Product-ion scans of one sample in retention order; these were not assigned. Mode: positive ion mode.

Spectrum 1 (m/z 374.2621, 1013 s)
269.998 | 100
267.996 | 50
252.966 | 44
173.127 | 44
268.997 | 34
358.059 | 31
239.156 | 17
238.180 | 17
356.211 | 16
356.246 | 16
75.043 | 14
73.047 | 14
284.039 | 14
269.973 | 14

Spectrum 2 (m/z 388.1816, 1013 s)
266.998 | 100
355.071 | 84
250.964 | 29
265.018 | 21
73.046 | 17
281.049 | 16
248.988 | 15
129.058 | 12
268.978 | 11
111.045 | 10
101.061 | 9
275.093 | 8
284.999 | 7
275.110 | 5

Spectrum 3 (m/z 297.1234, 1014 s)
281.051 | 100
265.020 | 73
248.986 | 63
187.088 | 29
190.998 | 21
205.018 | 19
203.002 | 19
207.032 | 17
255.122 | 17
160.076 | 13
267.002 | 11
178.997 | 8
226.077 | 7
73.047 | 7

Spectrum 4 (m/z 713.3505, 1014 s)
263.140 | 100
338.135 | 47
713.346 | 45
451.226 | 14
667.372 | 12
695.335 | 8
451.205 | 8
209.091 | 8
197.122 | 8
667.332 | 7
423.220 | 7
637.170 | 7
70.068 | 7
102.054 | 6

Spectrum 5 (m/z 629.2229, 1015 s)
235.098 | 100
415.133 | 76
181.048 | 60
433.150 | 35
167.069 | 25
629.223 | 21
203.068 | 20
313.109 | 12
360.183 | 11
611.261 | 10
397.138 | 10
225.085 | 8
397.119 | 8
194.110 | 8

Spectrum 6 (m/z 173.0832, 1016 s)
173.087 | 100
55.938 | 34
144.077 | 25
76.021 | 23
56.967 | 23
70.058 | 21
90.901 | 16
77.040 | 11
103.028 | 10
71.059 | 10
71.083 | 10
67.935 | 10
62.984 | 10
56.944 | 9

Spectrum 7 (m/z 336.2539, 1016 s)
336.255 | 100
274.214 | 41
120.079 | 17
292.230 | 16
318.228 | 7
163.128 | 6
292.213 | 6
121.084 | 6
246.211 | 5
176.140 | 4
173.093 | 4
167.074 | 4
132.074 | 4
119.087 | 3

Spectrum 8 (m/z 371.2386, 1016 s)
266.998 | 100
250.967 | 60
73.049 | 34
355.074 | 34
248.990 | 22
281.050 | 22
265.019 | 17
371.242 | 16
222.934 | 10
149.044 | 10
133.013 | 7
129.055 | 7
268.974 | 6
285.009 | 4

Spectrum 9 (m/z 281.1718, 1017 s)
281.172 | 100
149.027 | 57
248.986 | 53
150.027 | 44
151.028 | 29
263.117 | 25
149.038 | 19
141.070 | 18
140.963 | 18
118.926 | 17
265.023 | 17
207.040 | 15
191.115 | 14
191.008 | 14

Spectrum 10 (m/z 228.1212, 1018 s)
145.085 | 100
228.121 | 78
144.079 | 57
167.074 | 39
168.077 | 34
155.071 | 28
127.053 | 27
169.089 | 22
181.088 | 19
182.091 | 19
128.060 | 14
129.066 | 13
169.079 | 11
91.048 | 11

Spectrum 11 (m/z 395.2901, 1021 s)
359.267 | 100
377.273 | 91
271.169 | 69
342.245 | 55
330.246 | 33
149.100 | 29
342.228 | 28
253.160 | 22
215.112 | 22
143.083 | 22
227.184 | 20
243.171 | 19
187.112 | 18
151.075 | 17

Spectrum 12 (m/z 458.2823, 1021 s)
86.100 | 100
327.186 | 97
130.048 | 61
282.148 | 60
228.128 | 54
177.056 | 48
312.122 | 48
130.039 | 31
72.084 | 30
186.105 | 25
148.067 | 22
327.164 | 16
147.079 | 11

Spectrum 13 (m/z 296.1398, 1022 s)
144.079 | 100
296.139 | 63
143.074 | 43
171.091 | 30
168.082 | 26
156.082 | 22
169.074 | 18
117.052 | 14
154.069 | 11
154.058 | 9
166.063 | 8
128.064 | 8
196.091 | 8
149.025 | 7

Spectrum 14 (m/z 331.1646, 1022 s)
313.034 | 100
98.986 | 82
206.119 | 81
132.085 | 32
188.072 | 26
277.214 | 24
213.112 | 21
80.974 | 17
137.093 | 17
72.086 | 16
257.116 | 15
56.050 | 7
172.073 | 6
109.100 | 5

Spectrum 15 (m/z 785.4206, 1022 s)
620.344 | 100
561.302 | 85
592.343 | 67
283.140 | 52
368.230 | 50
507.250 | 36
396.220 | 32
226.119 | 26
767.395 | 15
351.216 | 12
299.164 | 10
168.073 | 7
507.277 | 7
695.350 | 6

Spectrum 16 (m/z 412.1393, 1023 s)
244.098 | 100
412.141 | 49
394.140 | 21
243.088 | 17
366.129 | 15
394.121 | 14
216.100 | 11
214.087 | 9
188.074 | 9
186.096 | 8
307.055 | 8
242.076 | 8
313.096 | 8
325.081 | 7

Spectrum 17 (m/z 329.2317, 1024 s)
98.986 | 100
109.103 | 31
93.069 | 28
81.072 | 26
293.216 | 22
174.995 | 17
155.093 | 16
155.114 | 16
147.117 | 16
133.104 | 15
209.126 | 14
67.059 | 13
70.069 | 12
153.063 | 12

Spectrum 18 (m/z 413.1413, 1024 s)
245.105 | 100
244.093 | 68
395.128 | 52
367.131 | 43
395.150 | 30
377.142 | 29
265.069 | 25
238.093 | 23
237.094 | 23
225.026 | 23
395.219 | 22
216.981 | 22
367.169 | 22
351.215 | 21

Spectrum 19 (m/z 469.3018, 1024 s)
86.098 | 100
245.105 | 59
197.128 | 53
278.089 | 47
243.181 | 44
163.124 | 24

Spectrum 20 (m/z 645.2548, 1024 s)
419.170 | 100
401.158 | 57
385.196 | 39
167.074 | 39
249.113 | 30
181.052 | 27
173.045 | 26
387.146 | 26
177.056 | 22
209.079 | 21
359.140 | 17
627.384 | 17
225.081 | 17
193.093 | 15

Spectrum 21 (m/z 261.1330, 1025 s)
171.102 | 100
55.056 | 58
125.096 | 43
83.081 | 35
97.104 | 33
79.057 | 25
77.039 | 25
201.881 | 20
55.020 | 11
107.084 | 5
91.050 | 5
81.068 | 4

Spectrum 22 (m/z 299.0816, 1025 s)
209.046 | 100
283.046 | 94
227.055 | 69
191.008 | 53
267.015 | 47
250.984 | 40
207.035 | 33
248.994 | 30
70.066 | 29
206.020 | 22
281.048 | 19
267.025 | 19
144.103 | 18
129.067 | 17

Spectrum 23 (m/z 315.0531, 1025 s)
243.033 | 100
225.017 | 80
155.065 | 37
215.110 | 25
156.103 | 21
145.104 | 21
144.079 | 21
249.982 | 20
242.097 | 20
243.061 | 13
56.969 | 13
86.101 | 12
172.103 | 11
161.072 | 11

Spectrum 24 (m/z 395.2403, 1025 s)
395.243 | 100
377.286 | 43
359.263 | 14
377.219 | 12
377.150 | 10
359.086 | 6
335.194 | 6
283.090 | 6
277.117 | 6
169.091 | 6
243.165 | 5
187.071 | 5
178.085 | 5
235.094 | 4

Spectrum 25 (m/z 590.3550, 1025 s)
229.152 | 100
187.144 | 54
376.206 | 29
215.130 | 19
70.068 | 18
362.208 | 18
376.234 | 15
215.137 | 9
329.165 | 9
120.084 | 8
217.141 | 7
358.224 | 7
86.096 | 6
221.128 | 5

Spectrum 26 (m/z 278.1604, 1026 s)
171.099 | 100
55.057 | 34
125.096 | 32
107.091 | 24
97.103 | 23
83.089 | 16
260.205 | 15
79.055 | 15
153.068 | 12
236.075 | 11
69.031 | 8
236.089 | 7
56.970 | 7
81.069 | 6

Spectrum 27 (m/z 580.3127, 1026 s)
580.314 | 100
217.133 | 56
302.152 | 46
415.229 | 29
245.126 | 26
387.234 | 25
70.068 | 10
279.174 | 8
562.289 | 7
483.246 | 7
300.173 | 7
415.251 | 6
409.192 | 5
387.208 | 5

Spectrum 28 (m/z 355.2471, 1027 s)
266.997 | 100
250.967 | 50
95.089 | 29
309.116 | 22
137.061 | 22
299.235 | 22
73.051 | 21
258.898 | 20
249.099 | 20
81.072 | 20
234.079 | 19
226.126 | 19
337.213 | 17
337.172 | 17

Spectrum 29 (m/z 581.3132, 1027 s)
581.313 | 100
263.137 | 72
302.144 | 50
416.243 | 49
261.120 | 31
178.085 | 30
388.255 | 25
217.127 | 24
245.114 | 20
218.139 | 14
167.068 | 8
71.072 | 5
217.141 | 5
70.066 | 3

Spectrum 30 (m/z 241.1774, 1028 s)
183.082 | 100
154.061 | 92
120.084 | 61
93.071 | 53
82.979 | 51
67.057 | 45
53.039 | 40
56.970 | 28

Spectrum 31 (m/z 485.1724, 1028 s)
439.177 | 100
237.057 | 61
280.157 | 40
467.196 | 34
427.134 | 33
310.112 | 28
70.070 | 27
185.091 | 11
86.098 | 7

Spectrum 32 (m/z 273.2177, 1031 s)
86.096 | 100
160.131 | 47
69.074 | 29
177.026 | 20
160.995 | 19
227.071 | 17
209.083 | 16
115.066 | 16
160.122 | 14
91.052 | 11
183.080 | 10
164.966 | 10
131.054 | 9
128.060 | 9

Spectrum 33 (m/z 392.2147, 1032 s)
392.212 | 100
149.023 | 59
150.028 | 45
120.079 | 19
219.149 | 11
359.064 | 7
146.116 | 7
263.088 | 7
262.082 | 5
57.072 | 5
189.095 | 3
167.029 | 3
138.045 | 3
122.031 | 3

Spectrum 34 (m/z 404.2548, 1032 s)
291.168 | 100
70.068 | 22
211.143 | 19
194.119 | 17
120.083 | 13
86.100 | 8
230.118 | 5
269.214 | 4
156.052 | 3
104.069 | 2
86.095 | 2

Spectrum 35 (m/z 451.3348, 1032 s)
451.340 | 100
405.156 | 48
405.210 | 37
433.250 | 27
120.078 | 17
70.065 | 17
433.258 | 16
433.315 | 16
416.290 | 16
231.083 | 16
315.146 | 14
160.080 | 13
235.061 | 12
180.097 | 11

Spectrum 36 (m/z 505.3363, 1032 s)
261.159 | 100
233.162 | 75
86.098 | 52
245.178 | 45
233.173 | 41
227.178 | 40
279.175 | 38
120.084 | 35
505.337 | 35
245.056 | 31
245.199 | 24
329.217 | 21
356.148 | 19
303.115 | 13

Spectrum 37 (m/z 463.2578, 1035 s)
417.248 | 100
355.220 | 66
337.210 | 26
295.157 | 19
293.171 | 19
265.141 | 16
321.169 | 13
237.116 | 11
269.120 | 9
139.044 | 8
319.201 | 8
311.188 | 7
249.124 | 7
249.140 | 7

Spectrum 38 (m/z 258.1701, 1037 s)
99.046 | 100
86.098 | 97
71.051 | 76
166.121 | 30
160.134 | 20
69.072 | 14
184.129 | 10
105.071 | 8
98.063 | 7
160.123 | 6
141.068 | 6
215.065 | 4
82.071 | 2
81.039 | 2

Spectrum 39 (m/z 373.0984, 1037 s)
252.974 | 100
268.994 | 68
73.050 | 52
357.066 | 42
267.000 | 40
250.980 | 39
268.003 | 30
251.974 | 29
269.008 | 24
283.055 | 22
75.048 | 15
223.934 | 14
250.967 | 14
188.072 | 12

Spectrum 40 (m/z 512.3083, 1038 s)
325.194 | 100
160.135 | 82
273.220 | 80
240.098 | 79
86.098 | 74
512.312 | 64
353.190 | 56
84.047 | 44
129.066 | 42
195.080 | 24
212.098 | 21
466.280 | 18
322.122 | 15
209.068 | 12

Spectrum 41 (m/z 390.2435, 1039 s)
357.063 | 100
390.246 | 63
283.057 | 42
269.001 | 37
268.006 | 37
319.230 | 35
86.098 | 34
252.967 | 31
158.094 | 28
337.235 | 26
73.047 | 25
160.134 | 23
203.120 | 18
254.072 | 18

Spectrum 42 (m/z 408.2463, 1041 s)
408.251 | 100
295.158 | 87
249.155 | 22
152.102 | 14
196.100 | 13
151.046 | 11
140.065 | 11
152.094 | 9
149.025 | 6
249.137 | 4

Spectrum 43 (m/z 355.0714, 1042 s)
120.080 | 100
266.999 | 71
250.970 | 23
149.096 | 18
144.096 | 17
196.077 | 16
107.085 | 15
165.120 | 15
109.103 | 9
91.053 | 8
166.075 | 8
165.078 | 7
145.101 | 7
137.138 | 7

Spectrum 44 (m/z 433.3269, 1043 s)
433.333 | 100
415.317 | 55
335.217 | 54
397.315 | 38
415.302 | 32
70.068 | 25
350.277 | 23
196.130 | 23
229.197 | 16
181.050 | 14
226.137 | 13
214.141 | 9
191.995 | 9
415.348 | 9

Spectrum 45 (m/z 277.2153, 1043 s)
231.140 | 100
98.980 | 87
116.048 | 71
133.104 | 25
56.969 | 17

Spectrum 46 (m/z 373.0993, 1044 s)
268.995 | 100
252.967 | 45
357.065 | 43
252.974 | 34
267.008 | 33
73.049 | 32
250.971 | 25
302.130 | 20
268.974 | 15
268.005 | 13
263.165 | 12
356.100 | 12
283.055 | 12
209.005 | 11

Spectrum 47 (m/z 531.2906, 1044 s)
531.285 | 100
269.158 | 33
241.170 | 13
399.319 | 11
70.067 | 9
112.094 | 5
363.294 | 4
257.193 | 3
70.075 | 3
211.069 | 2
410.952 | 2

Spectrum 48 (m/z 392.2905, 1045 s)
149.022 | 100
150.027 | 57
71.091 | 10
121.037 | 8
339.245 | 6
167.039 | 6
95.053 | 6
93.033 | 5
135.081 | 4
133.102 | 4
147.052 | 3
135.113 | 3
57.075 | 3
109.104 | 2

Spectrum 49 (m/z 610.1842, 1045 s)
355.063 | 100
610.192 | 47
281.056 | 38
577.137 | 32
221.081 | 26
266.993 | 23
147.068 | 20
384.969 | 12
248.985 | 9
231.019 | 9
400.977 | 9
294.141 | 8
415.029 | 6
384.944 | 6

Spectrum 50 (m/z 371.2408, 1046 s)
267.000 | 100
250.967 | 46
355.073 | 33
73.048 | 28
371.238 | 23
248.991 | 20
281.051 | 18
265.025 | 9
222.935 | 5
285.009 | 5
129.058 | 5
207.035 | 5
205.012 | 4
178.965 | 4

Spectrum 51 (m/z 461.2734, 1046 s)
461.279 | 100
245.127 | 73
217.142 | 37
415.230 | 23
70.067 | 19
160.136 | 18
120.078 | 14
217.131 | 12
191.011 | 12
86.095 | 8
415.140 | 6
374.212 | 5
364.238 | 5
143.119 | 3

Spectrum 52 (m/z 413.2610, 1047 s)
413.259 | 100
395.290 | 25
253.160 | 8
145.099 | 6
243.180 | 6
201.158 | 5
377.296 | 5
263.191 | 4
225.164 | 4
185.092 | 3
156.891 | 3
227.219 | 3
107.047 | 3
395.234 | 2

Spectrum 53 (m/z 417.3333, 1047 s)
399.321 | 100
191.068 | 48
167.070 | 44
181.048 | 37
364.286 | 36
382.283 | 34
381.318 | 30
72.084 | 28
228.159 | 23
346.268 | 19
327.146 | 19
176.038 | 18
313.098 | 18
91.056 | 16

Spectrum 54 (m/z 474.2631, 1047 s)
310.115 | 100
263.132 | 65
86.097 | 42
212.142 | 27
184.122 | 9
150.055 | 8
184.131 | 7
166.118 | 4

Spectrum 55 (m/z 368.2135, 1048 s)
368.208 | 100
302.186 | 20
332.208 | 16
314.215 | 7
119.076 | 6
149.019 | 5
304.184 | 4
121.030 | 3
105.066 | 3
86.099 | 2
132.085 | 2
284.194 | 2

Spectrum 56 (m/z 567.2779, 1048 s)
567.282 | 100
420.212 | 22
509.239 | 3
70.065 | 1
243.120 | 1

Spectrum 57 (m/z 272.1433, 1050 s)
272.143 | 100
256.111 | 23
243.104 | 21
244.110 | 10
242.096 | 7
202.077 | 4
270.126 | 3
241.088 | 3
139.053 | 3
215.085 | 3
167.071 | 3
165.056 | 3
166.066 | 2
152.061 | 2

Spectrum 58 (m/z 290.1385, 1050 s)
244.132 | 100
143.085 | 76
128.061 | 61
226.121 | 53
129.069 | 26
171.081 | 23
272.125 | 23
198.133 | 22
182.097 | 19
172.087 | 16
127.053 | 14
157.093 | 14
216.131 | 14
200.114 | 10

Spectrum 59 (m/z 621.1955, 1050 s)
621.194 | 100
603.311 | 7
424.116 | 6
619.240 | 5
603.243 | 5
382.139 | 4
295.156 | 2
619.207 | 1
270.078 | 1
191.066 | 1

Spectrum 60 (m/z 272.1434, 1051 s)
272.142 | 100
256.110 | 30
243.101 | 28
244.110 | 11
242.093 | 10
270.127 | 7
202.072 | 4
241.086 | 4
167.066 | 3
165.062 | 3
230.091 | 3
254.099 | 2
166.066 | 2
215.081 | 2

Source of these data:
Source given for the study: vinegar
Instrument: Agilent 5977B,  TripleTOF5600
Material: commercial vinegar
Title: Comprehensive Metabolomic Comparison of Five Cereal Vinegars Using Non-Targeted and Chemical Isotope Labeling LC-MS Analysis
